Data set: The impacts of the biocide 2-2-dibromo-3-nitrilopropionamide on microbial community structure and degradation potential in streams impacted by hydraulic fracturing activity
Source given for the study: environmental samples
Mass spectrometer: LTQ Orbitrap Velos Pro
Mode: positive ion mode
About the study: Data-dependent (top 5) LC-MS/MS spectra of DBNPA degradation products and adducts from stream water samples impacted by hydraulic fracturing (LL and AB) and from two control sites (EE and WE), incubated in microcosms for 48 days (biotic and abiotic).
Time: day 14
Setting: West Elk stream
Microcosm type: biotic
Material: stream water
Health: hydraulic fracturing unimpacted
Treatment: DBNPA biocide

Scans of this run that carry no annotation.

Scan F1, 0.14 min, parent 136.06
mz,intensity
117.935,100
107.950,20
89.940,6
119.974,4
73.945,2
91.035,2
76.106,1
103.979,1
64.942,1
119.833,1
81.001,1
106.028,1

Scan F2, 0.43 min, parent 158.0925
mz,intensity
140.107,100
114.091,36
96.961,17
113.060,11
114.972,7
141.139,7
128.951,4
119.974,4
114.000,4
106.992,4
142.990,3
72.081,3
136.005,3
87.055,3
111.984,3
124.967,2
87.092,2
81.019,2
110.960,2
137.946,2
58.065,2
73.030,2
120.152,2
93.897,2
75.095,1

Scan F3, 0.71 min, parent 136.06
mz,intensity
117.935,100
107.950,22
119.974,6
89.940,5
67.086,2
117.988,1
106.940,1
130.871,1
115.874,1
130.928,1
73.923,1
115.900,1
94.904,1
81.031,1
122.093,1

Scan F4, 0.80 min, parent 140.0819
mz,intensity
122.071,100
98.071,37
113.071,17
119.974,13
95.973,11
122.096,11
123.055,8
99.055,7
96.056,6
83.060,6
100.063,4
120.024,4
67.895,4
122.024,4
123.080,4
78.018,4
96.082,3
52.965,3
136.105,3
121.036,3
76.963,3
125.138,3
83.039,3

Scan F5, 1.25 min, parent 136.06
mz,intensity
117.935,100
107.950,21
89.940,5
119.974,3
120.023,1
81.071,1
58.065,1
65.932,1

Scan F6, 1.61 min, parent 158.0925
mz,intensity
140.107,100
114.091,35
96.961,12
119.974,10
114.971,9
113.060,8
141.139,8
124.967,5
116.976,4
142.990,4
87.091,4
106.992,3
114.000,3
99.055,3
113.964,3
136.006,3
130.020,3
87.055,2
108.987,2
122.855,2
117.012,2
140.004,2
51.944,2
61.002,2
123.040,2
52.072,2
51.919,2
114.919,2
156.133,2
55.078,2
58.893,2

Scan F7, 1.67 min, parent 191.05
mz,intensity
129.959,100
144.982,95
116.987,41
145.990,36
119.003,21
175.964,21
146.998,15
162.993,10
98.977,9
162.956,8
119.974,5
100.992,3
172.862,3
130.967,3
85.969,3
126.972,2
126.983,2
164.000,2
128.999,2
136.006,2
172.977,1
141.001,1
117.995,1
116.951,1
185.162,1
173.000,1

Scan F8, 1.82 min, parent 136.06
mz,intensity
117.935,100
107.950,22
119.974,5
89.940,4
73.945,1
76.882,1
79.017,1
61.926,1
89.094,1

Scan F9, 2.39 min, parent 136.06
mz,intensity
117.935,100
107.950,19
119.974,6
89.940,4
107.046,2
121.105,1

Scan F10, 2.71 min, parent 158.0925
mz,intensity
140.107,100
114.091,34
96.961,12
113.060,9
114.972,8
141.139,8
119.974,6
130.019,5
136.006,4
139.980,4
124.967,3
112.050,3
128.951,3
113.964,3
72.081,2
115.050,2
112.112,2
141.066,2
87.092,2
65.061,2
117.850,2
79.937,2
119.090,2
62.960,2

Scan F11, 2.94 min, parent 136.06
mz,intensity
117.935,100
107.950,19
119.974,8
89.940,4
118.071,2
132.917,2
68.916,2
61.895,2
100.892,2
63.919,2
67.041,2
70.951,2

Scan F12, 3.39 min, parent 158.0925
mz,intensity
140.107,100
114.091,38
113.060,12
114.971,7
96.961,7
141.139,7
119.974,6
136.006,3
87.092,3
142.991,3
112.076,3
101.071,3
115.123,3
113.964,2
130.967,2
114.965,2
113.984,2
112.051,2
140.082,2
140.003,2
71.885,2
87.056,2

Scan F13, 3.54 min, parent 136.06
mz,intensity
117.935,100
107.950,26
119.974,4
89.940,4
106.137,1
87.963,1
109.938,1
85.922,1
50.069,1

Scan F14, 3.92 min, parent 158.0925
mz,intensity
140.107,100
114.091,33
113.060,12
114.972,10
141.139,8
96.961,7
119.974,6
113.964,3
139.979,3
72.081,3
142.991,3
141.065,3
128.951,2
114.000,2
87.092,2
72.935,2
143.057,2
58.065,2
115.123,2
139.967,2
106.992,2
105.851,2
112.033,2
73.934,2
50.006,2
135.991,2
64.885,1
54.024,1
55.930,1

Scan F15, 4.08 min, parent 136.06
mz,intensity
117.935,100
107.950,24
119.974,11
90.947,3
89.940,3
89.928,2
119.951,2
70.002,2
86.954,2
121.890,1
63.072,1

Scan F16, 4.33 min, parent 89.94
mz,intensity
77.999,100
82.996,60
87.004,53
68.993,19
71.068,7
58.020,3

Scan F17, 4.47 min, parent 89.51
mz,intensity
77.999,100
82.996,61
87.004,60
68.993,14
71.068,6
80.049,2
71.962,2
83.989,2
77.907,2
73.916,2
72.035,2

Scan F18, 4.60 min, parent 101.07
mz,intensity
83.060,100
60.044,89
59.060,43
83.049,15
55.054,8
66.071,4
84.045,4
74.060,3
64.958,3
88.936,3

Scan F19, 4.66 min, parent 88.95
mz,intensity
77.999,100
70.065,94
82.996,68
87.004,50
68.993,14
66.952,6
53.036,5

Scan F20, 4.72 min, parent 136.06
mz,intensity
117.935,100
107.950,21
89.940,5
73.945,2
55.934,1

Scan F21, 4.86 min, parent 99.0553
mz,intensity
72.044,100
81.045,100
71.049,13
71.060,10
81.070,9
82.029,6
82.902,4
84.031,4
90.073,4
82.988,3
53.892,3

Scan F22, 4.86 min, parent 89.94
mz,intensity
77.999,100
82.996,57
87.004,39
68.993,7
72.044,5
72.934,3

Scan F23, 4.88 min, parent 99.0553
mz,intensity
72.044,100
81.045,60
71.049,18
81.070,16
95.912,5
71.060,5
54.034,4
72.104,4
58.047,4

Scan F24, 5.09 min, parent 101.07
mz,intensity
60.044,100
83.060,96
59.060,49
55.054,9
74.060,7
56.050,4
68.049,4
73.071,4
68.047,3
97.031,3
70.881,3
90.027,3
65.973,3
70.995,3

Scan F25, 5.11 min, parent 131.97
mz,intensity
113.964,100
112.956,73
113.951,28
113.959,15
72.937,15
90.948,11
88.076,6
116.927,6
113.940,5
119.951,5
89.940,4
105.935,3
119.974,3
117.958,3
89.963,3
56.044,2
78.899,2
64.985,2
87.948,2
112.146,2
81.116,2
71.929,2
67.100,2
90.930,2
120.042,2

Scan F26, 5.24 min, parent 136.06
mz,intensity
117.935,100
107.950,23
89.940,5
73.945,1

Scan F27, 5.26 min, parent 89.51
mz,intensity
77.999,100
82.996,51
87.004,49
68.993,10
87.110,2
59.909,2
84.937,2
51.935,2

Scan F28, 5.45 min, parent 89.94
mz,intensity
77.999,100
82.996,56
87.004,51
68.993,13
72.044,8
73.052,4
65.899,3
67.039,3
80.052,3

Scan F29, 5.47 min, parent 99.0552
mz,intensity
72.044,100
81.045,83
81.070,13
71.049,9
71.060,7
82.029,5
56.050,5
64.915,4
60.908,4
71.889,4
70.987,3
55.985,3

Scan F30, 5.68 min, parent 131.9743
mz,intensity
131.974,100
113.964,78
112.956,16
113.951,12
72.937,6
90.948,6
88.076,4
115.050,4
114.066,3
116.927,3
105.935,2
71.927,2
109.849,1
118.875,1
98.056,1
62.078,1
63.039,1
89.939,1
53.076,1
74.067,1
97.909,1
64.891,1

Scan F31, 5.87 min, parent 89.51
mz,intensity
77.999,100
82.996,56
87.004,47
68.993,13
54.926,2
65.054,2
71.957,1

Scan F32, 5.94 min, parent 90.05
mz,intensity
77.999,100
82.996,49
87.004,45
68.993,5
85.064,5
74.953,4

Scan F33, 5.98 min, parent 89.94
mz,intensity
77.999,100
82.996,60
87.004,56
68.993,14
67.917,2
71.082,2

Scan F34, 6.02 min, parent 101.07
mz,intensity
83.060,100
60.044,67
59.060,28
83.049,17
55.054,10
74.060,6
84.044,5
80.964,3
72.076,3
52.905,3

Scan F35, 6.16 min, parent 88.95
mz,intensity
77.999,100
82.996,58
87.004,57
77.001,12
68.993,10
70.015,4
57.922,4
81.998,4
77.107,3

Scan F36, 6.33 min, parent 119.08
mz,intensity
74.953,100
100.932,68
90.948,15
72.937,10
56.942,7
91.054,7
72.935,5
94.036,4
109.844,4
99.979,4
105.959,3
80.883,3

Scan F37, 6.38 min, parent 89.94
mz,intensity
77.999,100
87.004,59
82.996,58
68.993,10
80.094,2
61.055,2

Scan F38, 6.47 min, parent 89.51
mz,intensity
77.999,100
87.004,56
82.996,53
68.993,12
59.031,1
69.014,1
69.080,1

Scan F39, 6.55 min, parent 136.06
mz,intensity
117.935,100
107.950,20
89.940,5
73.945,1

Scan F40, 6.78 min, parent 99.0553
mz,intensity
72.044,100
81.045,63
71.049,26
72.068,12
77.070,6
77.040,6
